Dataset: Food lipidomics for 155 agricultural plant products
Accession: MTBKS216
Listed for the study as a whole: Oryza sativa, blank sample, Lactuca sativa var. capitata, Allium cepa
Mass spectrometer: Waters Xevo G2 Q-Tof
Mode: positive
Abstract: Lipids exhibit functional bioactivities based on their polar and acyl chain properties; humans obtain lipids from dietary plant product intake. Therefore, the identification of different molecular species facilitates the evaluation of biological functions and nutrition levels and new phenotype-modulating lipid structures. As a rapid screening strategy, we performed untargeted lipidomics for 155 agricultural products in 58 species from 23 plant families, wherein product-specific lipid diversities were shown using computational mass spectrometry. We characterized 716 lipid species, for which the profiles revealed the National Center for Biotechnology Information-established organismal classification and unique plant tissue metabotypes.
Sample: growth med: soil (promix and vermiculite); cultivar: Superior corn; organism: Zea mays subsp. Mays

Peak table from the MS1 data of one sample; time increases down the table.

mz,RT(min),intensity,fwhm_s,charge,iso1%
477.3674,7.78,6.2e2,25,-,-
811.7009,7.78,5.4e2,9,-,-
795.7110,7.79,1.3e3,10,-,-
705.6406,7.79,1.2e3,6,-,-
921.7498,7.79,1.1e3,9,1,62
885.7681,7.79,9.8e2,4,-,-
782.6123,7.81,7.6e2,14,-,-
712.6624,7.81,5.4e2,16,-,-
747.5922,7.81,4.7e2,19,-,-
595.4630,7.83,2.2e3,13,-,-
804.7070,7.83,2.2e3,10,1,51
371.3196,7.83,1.5e3,12,-,-
338.3447,7.83,1.3e3,11,-,-
449.3375,7.83,1.2e3,35,-,-
203.1812,7.83,1.1e3,8,-,-
428.3834,7.83,9.0e2,5,-,-
444.4045,7.83,9.0e2,7,-,-
836.7664,7.83,7.8e2,7,-,-
551.4303,7.83,7.5e2,14,-,-
809.7271,7.83,5.4e2,9,-,-
807.6971,7.83,5.3e2,7,-,-
311.1632,7.83,5.1e2,15,-,-
1179.7865,7.86,1.8e3,8,-,-
688.4886,7.86,1.7e3,18,-,-
682.6647,7.86,1.7e3,11,-,-
715.5055,7.86,1.3e3,15,-,-
597.4392,7.86,1.1e3,12,-,-
643.4351,7.86,1.0e3,13,-,-
551.4181,7.86,1.0e3,12,-,-
1180.7730,7.86,9.4e2,11,-,-
625.4209,7.86,9.3e2,12,-,-
444.3771,7.86,7.8e2,13,-,-
830.7148,7.86,7.5e2,15,-,-
393.2860,7.86,7.3e2,31,-,-
413.3110,7.86,5.5e2,6,-,-
824.7583,7.86,5.3e2,9,-,-
833.7269,7.89,1.6e3,6,1,69
519.2906,7.89,1.2e3,15,-,-
796.7366,7.89,1.1e3,10,-,-
135.1042,7.89,9.3e2,12,-,-
756.6994,7.89,8.8e2,13,-,-
726.7004,7.89,8.0e2,10,-,-
872.5535,7.89,6.2e2,10,-,-
873.6584,7.89,5.2e2,11,-,-
151.0980,7.92,9.7e2,13,-,-
536.3546,7.92,9.1e2,13,-,-
119.0893,7.92,5.3e2,27,-,-
1055.2876,7.95,2.2e3,6,-,-
922.7795,7.95,2.1e3,8,1,51
171.1496,7.95,1.2e3,26,-,-
691.5196,7.95,8.5e2,17,-,-
894.5352,7.95,7.5e2,10,-,-
251.1885,7.98,1.1e3,17,-,-
1160.9383,7.98,9.3e2,6,-,-
964.7966,7.98,8.8e2,6,-,-
1024.8322,7.98,8.1e2,18,-,-
1162.9306,7.98,7.3e2,8,-,-
1009.8435,7.98,6.5e2,8,-,-
691.4892,7.98,6.2e2,22,-,-
883.7176,7.98,5.2e2,12,-,-
758.5707,7.98,5.1e2,21,-,-
652.6679,8.00,1.9e3,8,-,-
309.2295,8.00,5.0e2,23,-,-
859.7478,8.02,1.3e3,15,-,-
921.7730,8.02,7.8e2,10,-,-
241.2042,8.05,1.8e3,75,2,27
859.7341,8.05,1.7e3,9,-,-
886.7671,8.05,1.1e3,17,-,-
1035.8900,8.05,7.2e2,14,-,-
119.0917,8.05,6.4e2,27,-,-
823.7654,8.05,5.3e2,10,-,-
847.7419,8.09,1.9e3,8,-,-
771.7221,8.09,1.3e3,13,-,-
930.7892,8.09,1.1e3,10,-,-
886.7502,8.09,1.1e3,13,-,-
193.1459,8.09,6.8e2,28,-,-
692.5165,8.09,5.8e2,13,-,-
718.5216,8.09,4.7e2,16,-,-
751.6198,8.12,2.0e3,7,-,-
875.7908,8.15,1.4e3,12,-,-
876.8050,8.15,1.2e3,7,-,-
884.7641,8.18,2.0e3,10,-,-
689.4803,8.18,9.2e2,12,-,-
872.5886,8.18,8.0e2,13,-,-
444.4056,8.18,7.7e2,41,-,-
338.3392,8.18,7.2e2,28,-,-
942.8066,8.21,1.0e3,13,-,-
797.7249,8.21,7.6e2,21,-,-
235.1787,8.21,6.8e2,10,-,-
940.8050,8.24,1.6e3,8,-,-
1037.8720,8.24,1.2e3,18,-,-
926.8040,8.24,5.7e2,8,-,-
199.1726,8.24,5.4e2,18,-,-
953.8080,8.24,4.8e2,8,-,-
832.7355,8.26,2.2e3,15,1,77
900.7673,8.26,1.5e3,8,-,-
917.7196,8.26,1.3e3,20,-,-
1012.8512,8.26,1.3e3,5,-,-
950.8020,8.26,7.0e2,7,-,-
1036.8447,8.29,1.9e3,18,-,-
835.7606,8.32,1.6e3,16,1,63
859.7674,8.33,1.7e3,8,-,-
688.5015,8.33,1.5e3,20,-,-
962.8400,8.33,1.2e3,3,-,-
712.4844,8.33,8.9e2,11,-,-
785.7230,8.33,8.9e2,9,-,-
766.6947,8.33,7.9e2,7,-,-
769.7019,8.33,7.4e2,6,-,-
785.6797,8.33,6.5e2,7,-,-
428.3818,8.33,6.3e2,10,-,-
1130.3157,8.34,1.4e3,8,-,-
658.6102,8.34,1.2e3,8,-,-
279.1649,8.34,7.6e2,8,-,-
1038.8817,8.34,7.2e2,7,-,-
963.8250,8.34,6.3e2,6,-,-
695.4702,8.34,5.8e2,30,-,-
823.7458,8.36,2.0e3,10,-,-
862.7728,8.36,1.4e3,12,-,-
825.6929,8.36,1.3e3,8,1,72
1132.3201,8.36,7.3e2,4,-,-
102.0915,8.36,7.1e2,23,-,-
781.6510,8.36,6.4e2,7,-,-
716.5059,8.36,6.0e2,7,-,-
871.6013,8.36,4.8e2,14,-,-
688.4898,8.38,8.7e2,12,1,50
449.3492,8.38,5.0e2,10,-,-
861.7299,8.38,4.6e2,11,-,-
714.5093,8.39,2.0e3,9,-,-
517.2922,8.39,1.3e3,10,-,-
755.7110,8.39,1.0e3,10,-,-
519.2974,8.39,8.4e2,17,1,34
371.3170,8.39,7.8e2,20,-,-
781.7135,8.39,6.7e2,10,-,-
910.8119,8.39,5.0e2,9,-,-
171.1476,8.41,1.5e3,14,-,-
766.6752,8.41,1.4e3,13,-,-
813.6907,8.41,8.7e2,9,-,-
787.6785,8.41,8.6e2,11,1,65
400.3425,8.41,7.9e2,8,-,-
824.7345,8.41,7.5e2,8,-,-
151.0981,8.41,7.4e2,21,-,-
199.1713,8.41,6.2e2,24,-,-
228.1949,8.43,2.2e3,12,-,-
885.7754,8.43,2.2e3,6,-,-
884.7512,8.43,1.4e3,12,-,-
684.6700,8.43,1.2e3,5,-,-
1069.3450,8.43,1.1e3,7,1,99
710.6786,8.43,7.5e2,8,-,-
780.7192,8.43,7.2e2,9,-,-
517.3133,8.43,5.4e2,14,-,-
754.6975,8.43,5.2e2,9,-,-
884.7954,8.45,1.8e3,10,-,-
1068.3260,8.45,9.1e2,7,-,-
867.6891,8.47,1.2e3,7,1,68
712.4934,8.47,1.1e3,14,-,-
449.3235,8.47,4.7e2,14,-,-
888.7545,8.49,1.7e3,13,-,-
182.1893,8.49,8.6e2,10,-,-
714.5264,8.49,7.0e2,13,-,-
167.0336,8.49,5.4e2,8,-,-
894.7207,8.51,2.2e3,10,-,-
988.8481,8.51,1.6e3,8,1,57
241.2042,8.51,1.3e3,16,-,-
942.8206,8.51,1.3e3,8,-,-
938.8382,8.51,6.2e2,7,-,-
428.3906,8.51,5.8e2,10,-,-
928.8059,8.51,5.8e2,8,-,-
959.8330,8.51,5.3e2,8,-,-
606.6210,8.51,5.0e2,7,-,-
1051.9267,8.54,1.3e3,6,-,-
139.0487,8.54,8.0e2,12,-,-
1003.8928,8.54,5.9e2,7,-,-
1050.9246,8.56,1.2e3,11,-,-
838.7454,8.56,6.3e2,11,-,-
825.7529,8.56,5.6e2,10,-,-
179.0724,8.57,6.2e2,11,-,-
1014.8659,8.57,6.1e2,11,-,-
919.7169,8.59,1.9e3,10,1,66
799.7320,8.59,7.0e2,4,-,-
912.7995,8.61,1.5e3,8,-,-
801.6933,8.61,1.4e3,8,-,-
838.7662,8.61,1.0e3,4,-,-
768.7120,8.61,1.0e3,8,-,-
279.1564,8.61,9.6e2,17,-,-
927.8228,8.61,5.1e2,9,-,-
251.1844,8.63,1.7e3,49,-,-
903.8098,8.63,1.1e3,5,-,-
193.1433,8.63,1.0e3,5,-,-
902.8127,8.63,1.0e3,12,-,-
902.8464,8.63,6.5e2,7,-,-
188.9590,8.64,1.4e3,27,-,-
838.7847,8.64,1.2e3,9,-,-
939.8477,8.64,1.1e3,7,-,-
795.7476,8.64,7.5e2,17,-,-
784.7142,8.64,5.1e2,12,-,-
793.7090,8.64,4.8e2,8,-,-
129.1042,8.66,1.5e3,22,-,-
780.6994,8.66,1.3e3,5,-,-
226.1809,8.66,5.1e2,10,-,-
847.7384,8.66,4.7e2,14,-,-
